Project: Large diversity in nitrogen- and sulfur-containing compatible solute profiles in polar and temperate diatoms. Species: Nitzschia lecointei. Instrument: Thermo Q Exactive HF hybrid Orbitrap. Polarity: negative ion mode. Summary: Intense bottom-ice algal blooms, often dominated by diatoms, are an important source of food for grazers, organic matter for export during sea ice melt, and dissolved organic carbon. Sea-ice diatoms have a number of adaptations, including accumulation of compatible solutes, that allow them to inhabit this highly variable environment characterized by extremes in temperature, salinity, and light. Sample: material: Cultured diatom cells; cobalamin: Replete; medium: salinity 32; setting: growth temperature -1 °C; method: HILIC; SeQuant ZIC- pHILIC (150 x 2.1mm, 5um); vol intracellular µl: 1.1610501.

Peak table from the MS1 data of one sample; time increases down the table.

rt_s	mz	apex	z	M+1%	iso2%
454	169.097	1.2e5	-	-	-
455	61.027	2.4e5	-	-	-
456	161.045	9.0e4	-	-	-
457	61.037	1.4e5	-	-	-
458	61.036	2.4e5	-	-	-
458	583.127	1.5e5	-	-	-
459	61.017	6.4e5	-	-	-
459	87.044	1.2e5	-	-	-
459	155.102	9.9e4	-	-	-
460	61.017	5.3e5	-	-	-
460	60.869	3.8e5	-	-	-
460	214.080	2.3e5	-	-	-
460	96.984	7.3e4	-	-	-
460	112.984	6.9e4	-	-	-
461	107.043	2.8e5	-	-	-
461	124.051	1.7e5	-	-	-
461	72.992	1.4e5	-	-	-
461	96.008	1.0e5	-	-	-
462	125.035	1.2e5	-	-	-
464	150.066	1.6e5	-	-	-
464	99.019	9.1e4	-	-	-
464	187.097	8.0e4	-	-	-
464	293.177	7.5e4	-	-	-
465	91.029	6.1e5	-	-	-
465	145.051	5.5e5	-	-	-
465	92.024	4.5e5	-	-	-
465	130.040	4.4e5	-	-	-
465	65.013	4.4e5	-	-	-
465	120.056	4.2e5	-	-	-
465	131.035	4.0e5	-	-	-
465	133.051	4.0e5	-	-	-
465	171.067	3.7e5	-	-	-
465	163.062	3.6e5	-	-	-
465	148.051	3.3e5	-	-	-
465	60.869	2.7e5	-	-	-
465	186.078	2.5e5	-	-	-
465	157.051	2.4e5	-	-	-
465	68.013	2.4e5	-	-	-
465	123.055	2.0e5	-	-	-
465	65.997	1.7e5	-	-	-
465	95.024	1.2e5	-	-	-
465	111.055	1.0e5	-	-	-
466	114.935	2.8e5	-	-	-
466	131.083	2.2e5	-	-	-
467	167.836	4.6e5	-	-	-
467	101.023	8.6e4	-	-	-
468	132.867	6.9e5	-	-	-
468	171.831	3.3e5	-	-	-
468	121.028	1.6e5	-	-	-
469	121.051	4.1e5	-	-	-
469	227.438	1.8e5	-	-	-
469	73.028	1.2e5	-	-	-
469	169.833	5.2e5	-	-	-
470	60.979	1.9e5	-	-	-
470	173.828	9.3e4	-	-	-
470	99.019	7.8e4	-	-	-
472	61.017	2.7e5	-	-	-
472	213.073	1.5e5	-	-	-
472	154.899	1.4e5	-	-	-
472	155.101	9.1e4	-	-	-
472	101.060	8.6e4	-	-	-
473	115.075	1.1e5	-	-	-
473	154.504	1.0e5	-	-	-
473	153.051	9.3e4	-	-	-
473	179.075	9.1e4	-	-	-
473	91.021	7.5e4	-	-	-
474	141.001	9.9e4	-	-	-
474	161.045	7.4e4	-	-	-
474	100.003	5.8e4	-	-	-
475	102.055	3.9e5	-	-	-
475	71.013	1.0e5	-	-	-
475	159.001	6.4e4	-	-	-
476	154.045	6.4e5	-	-	-
476	61.115	2.7e5	-	-	-
477	188.092	1.5e5	-	-	-
477	120.045	5.3e4	-	-	-
477	165.019	2.5e5	-	-	-
477	61.004	2.3e5	-	-	-
477	272.081	1.9e5	-	-	-
478	135.894	2.6e5	-	-	-
478	227.434	1.2e5	-	-	-
478	108.901	7.1e4	-	-	-
479	88.987	9.4e4	-	-	-
481	145.051	6.7e5	-	-	-
481	92.024	5.3e5	-	-	-
481	91.029	4.9e5	-	-	-
481	65.013	4.5e5	-	-	-
481	148.051	2.6e5	-	-	-
481	110.035	2.4e5	-	-	-
481	68.013	2.3e5	-	-	-
481	65.997	1.9e5	-	-	-
481	159.067	1.7e5	-	-	-
481	146.045	1.5e5	-	-	-
481	84.008	1.2e5	-	-	-
481	114.019	6.7e4	-	-	-
482	214.081	1.5e5	-	-	-
483	138.986	7.0e4	-	-	-
484	81.952	1.3e5	-	-	-
484	95.983	8.5e4	-	-	-
485	89.023	1.1e5	-	-	-
